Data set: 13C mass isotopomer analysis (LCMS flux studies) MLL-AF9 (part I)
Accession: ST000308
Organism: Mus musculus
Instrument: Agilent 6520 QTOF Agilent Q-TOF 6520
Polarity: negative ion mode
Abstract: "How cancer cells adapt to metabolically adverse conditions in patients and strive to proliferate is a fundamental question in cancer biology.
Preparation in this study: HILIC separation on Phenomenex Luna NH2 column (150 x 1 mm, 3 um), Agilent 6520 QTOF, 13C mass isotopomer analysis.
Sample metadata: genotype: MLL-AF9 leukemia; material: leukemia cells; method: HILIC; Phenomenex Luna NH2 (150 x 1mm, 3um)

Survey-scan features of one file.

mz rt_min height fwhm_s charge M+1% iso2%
790.595 1.38 6.5e3 74 - - -
671.267 1.49 4.5e4 5 1 37 41
449.172 1.51 1.7e4 5 1 28 41
421.143 1.53 6.5e3 5 - - -
345.088 1.58 1.1e4 9 1 19 43
388.131 1.58 6.4e3 9 - - -
247.040 1.59 2.1e4 10 1 14 41
274.051 1.59 6.9e3 9 1 14 38
232.923 1.64 2.0e4 9 - - -
208.933 1.64 1.4e4 10 - - -
172.957 1.64 1.4e4 11 1 12 12
217.003 1.64 1.2e4 12 1 8 -
616.233 1.64 1.2e4 15 1 32 42
634.245 1.64 9.6e3 10 - - -
154.946 1.64 7.8e3 11 - - -
286.911 1.64 6.9e3 9 1 19 46
210.932 1.64 6.3e3 10 - - -
539.250 1.71 2.1e4 6 1 34 -
367.242 1.76 4.0e4 33 - - -
675.270 1.79 7.3e3 15 - - -
366.248 1.81 2.3e4 32 - - -
695.311 1.83 2.1e5 13 1 38 10
671.267 1.84 2.5e5 15 1 36 38
415.305 1.84 1.7e4 17 1 30 -
223.027 1.84 8.7e3 20 1 26 -
368.245 1.84 8.6e3 32 - - -
313.079 1.84 7.4e3 14 1 36 -
465.163 1.84 7.1e3 15 1 40 -
205.158 1.84 6.3e3 12 1 19 -
389.290 1.86 4.1e5 16 1 22 5
365.245 1.86 1.1e5 33 - - -
473.217 1.86 6.3e4 15 1 31 7
445.186 1.86 4.9e4 16 1 30 8
449.172 1.86 4.4e4 19 1 27 35
421.142 1.86 3.6e4 21 1 28 36
431.302 1.86 2.4e4 11 1 24 -
407.256 1.86 1.8e4 18 1 28 -
433.314 1.86 1.2e4 15 1 31 -
255.231 1.88 3.1e4 15 1 17 -
700.528 1.88 2.1e4 16 - - -
409.266 1.88 1.5e4 17 1 28 31
239.058 1.88 1.0e4 17 1 25 -
165.039 1.88 1.0e4 16 1 14 -
530.299 1.88 1.0e4 12 1 32 38
750.543 1.89 2.3e4 15 1 51 22
413.269 1.89 6.6e3 7 - - -
283.263 1.91 1.9e5 18 1 20 -
701.540 1.93 1.0e4 10 - - -
768.554 1.93 9.3e3 15 1 48 19
728.557 1.93 7.0e3 17 - - -
726.542 1.94 1.3e4 17 1 54 -
564.343 1.96 3.9e4 8 1 35 9
818.489 1.96 1.3e4 10 1 59 50
417.320 1.98 4.4e6 21 1 25 4
59.014 1.98 5.9e5 20 1 2 -
459.326 1.98 3.0e4 16 1 37 -
846.635 1.99 1.8e4 10 1 67 -
715.607 1.99 7.7e3 21 1 55 23
519.348 1.99 6.2e3 9 1 53 -
495.303 2.01 1.1e4 11 1 34 41
551.343 2.01 8.8e3 12 1 53 32
426.349 2.01 8.8e3 4 - - -
445.352 2.03 5.8e4 12 1 29 -
822.578 2.03 2.9e4 19 1 47 48
849.657 2.03 9.1e3 20 1 53 43
625.503 2.03 8.0e3 9 - - -
654.541 2.03 6.6e3 8 - - -
403.305 2.04 4.4e4 27 1 31 12
601.458 2.04 1.8e4 10 - - -
603.470 2.04 1.4e4 10 - - -
708.645 2.04 8.9e3 15 1 44 -
602.504 2.04 8.8e3 8 - - -
842.628 2.04 6.3e3 22 1 63 74
611.361 2.06 1.7e4 18 1 49 -
706.632 2.06 1.5e4 18 1 52 -
701.580 2.06 1.3e4 7 1 64 -
402.314 2.08 8.9e3 17 - - -
629.485 2.09 4.2e4 14 1 41 -
631.497 2.09 2.3e4 15 1 39 32
692.641 2.09 1.1e4 24 - - -
393.276 2.11 3.6e6 17 1 22 34
687.401 2.11 6.7e3 7 1 34 40
627.475 2.13 4.1e4 10 1 41 -
421.307 2.14 8.8e4 16 1 25 35
690.625 2.16 9.5e3 20 - - -
682.591 2.18 1.2e5 19 1 51 -
684.599 2.18 1.1e5 20 1 42 -
527.317 2.18 4.6e4 9 1 42 49
491.342 2.18 2.9e4 10 1 46 22
733.574 2.18 8.0e3 19 - - -
686.609 2.19 4.6e4 20 1 46 39
587.320 2.19 2.1e4 15 1 51 60
653.492 2.19 1.9e4 9 1 47 -
663.587 2.19 9.8e3 8 - - -
425.302 2.21 2.3e4 30 - - -
655.507 2.23 3.7e4 17 - - -
661.560 2.23 2.5e4 18 - - -
659.555 2.24 6.2e4 18 - - -
449.341 2.26 1.1e5 7 1 28 -
656.573 2.26 8.1e4 15 1 50 -
668.611 2.26 5.4e4 14 1 51 43
660.580 2.26 4.7e4 18 - - -
425.305 2.26 3.3e4 8 1 28 37
955.974 2.26 2.6e4 21 1 22 33
662.589 2.26 2.0e4 18 - - -
701.593 2.26 1.6e4 10 1 66 30
664.603 2.26 1.3e4 19 1 60 -
681.548 2.26 1.2e4 18 - - -
233.154 2.26 1.0e4 4 - - -
635.487 2.26 9.3e3 6 - - -
641.570 2.26 8.9e3 21 - - -
689.617 2.26 8.8e3 5 - - -
710.627 2.26 6.5e3 14 1 71 56
441.132 2.28 2.8e5 7 1 32 44
677.547 2.28 7.7e4 14 1 52 57
658.584 2.28 7.6e4 18 - - -
465.176 2.28 3.2e4 8 - - -
635.210 2.28 2.6e4 8 1 49 49
321.074 2.28 2.1e4 7 1 24 45
642.591 2.28 1.9e4 10 1 42 33
473.384 2.28 1.8e4 9 1 29 -
467.312 2.28 1.7e4 35 1 32 39
599.231 2.28 1.7e4 9 1 50 21
666.609 2.28 1.7e4 19 1 54 -
445.130 2.28 1.3e4 7 - - -
501.100 2.28 1.2e4 7 1 35 77
452.335 2.28 1.1e4 6 - - -
515.151 2.28 1.1e4 9 1 39 56
395.094 2.28 9.1e3 4 - - -
359.116 2.28 8.2e3 13 1 27 -
705.548 2.28 7.6e3 17 - - -
451.162 2.28 7.1e3 6 - - -
405.155 2.29 8.8e4 8 1 30 13
409.308 2.29 2.9e4 4 1 32 -
285.097 2.29 2.0e4 9 1 26 13
525.141 2.29 1.2e4 6 1 22 -
453.330 2.29 1.1e4 6 - - -
528.284 2.31 4.4e4 5 - - -
271.099 2.31 2.3e4 5 - - -
506.322 2.31 2.3e4 6 1 26 -
502.268 2.31 2.1e4 8 - - -
235.180 2.31 2.0e4 4 - - -
521.105 2.31 1.8e4 5 1 19 -
325.033 2.31 1.1e4 29 1 19 46
514.307 2.31 6.5e3 8 - - -
530.301 2.33 4.2e5 6 1 26 35
480.308 2.33 1.1e5 6 1 27 -
552.332 2.33 3.0e4 6 1 31 -
506.326 2.33 2.5e4 8 1 25 -
519.109 2.33 2.2e4 25 - - -
255.232 2.33 2.1e4 7 - - -
564.346 2.33 1.6e4 6 - - -
478.294 2.33 9.3e3 5 - - -
588.261 2.33 6.9e3 7 - - -
289.059 2.33 6.6e3 4 - - -
555.348 2.34 9.8e4 4 - - -
580.357 2.34 6.6e4 7 1 34 -
542.340 2.34 4.6e4 8 1 31 -
583.377 2.34 4.2e4 6 1 42 11
566.381 2.34 3.3e4 5 - - -
557.323 2.34 3.2e4 7 - - -
1054.667 2.34 9.3e3 6 - - -
1027.637 2.34 8.2e3 6 1 48 -
504.281 2.34 7.8e3 5 - - -
558.332 2.36 2.1e5 8 1 28 36
516.322 2.36 1.4e5 6 1 27 36
540.367 2.36 9.3e4 5 1 32 -
508.340 2.36 4.3e4 7 1 31 14
466.328 2.36 4.1e4 7 1 30 -
1011.653 2.36 9.9e3 5 1 53 47
1039.681 2.36 8.2e3 6 1 55 49
388.154 2.38 3.0e4 6 1 25 -
568.393 2.38 1.4e4 5 1 35 -
545.349 2.38 1.0e4 6 - - -
332.058 2.39 1.7e4 7 1 16 38
494.359 2.39 6.5e3 6 - - -
782.510 2.41 1.3e4 13 1 44 -
277.059 2.41 1.3e4 9 1 13 38
805.985 2.41 1.2e4 6 1 15 -
546.347 2.41 9.9e3 7 1 30 -
996.011 2.43 1.6e4 6 1 23 -
750.542 2.44 9.4e3 23 1 50 -
700.527 2.44 9.1e3 23 - - -
808.530 2.44 9.0e3 18 1 49 -
726.542 2.49 8.3e3 31 - - -
111.019 2.49 8.3e3 16 1 13 -
433.139 2.51 8.9e3 6 1 32 -
701.523 2.51 6.4e3 17 - - -
421.225 2.56 7.2e4 6 1 24 8
421.302 2.56 2.7e4 9 1 27 30
445.351 2.56 8.5e3 16 1 30 -
770.479 2.56 8.2e3 14 1 46 -
321.209 2.58 1.2e4 7 1 22 -
528.273 2.58 1.0e4 7 1 34 -
307.194 2.59 9.2e3 6 1 16 -
337.205 2.59 8.6e3 6 - - -
381.233 2.59 6.3e3 8 1 23 -
669.295 2.61 1.4e4 8 1 32 -
822.577 2.63 1.0e4 32 - - -
293.178 2.64 6.6e4 7 1 16 6
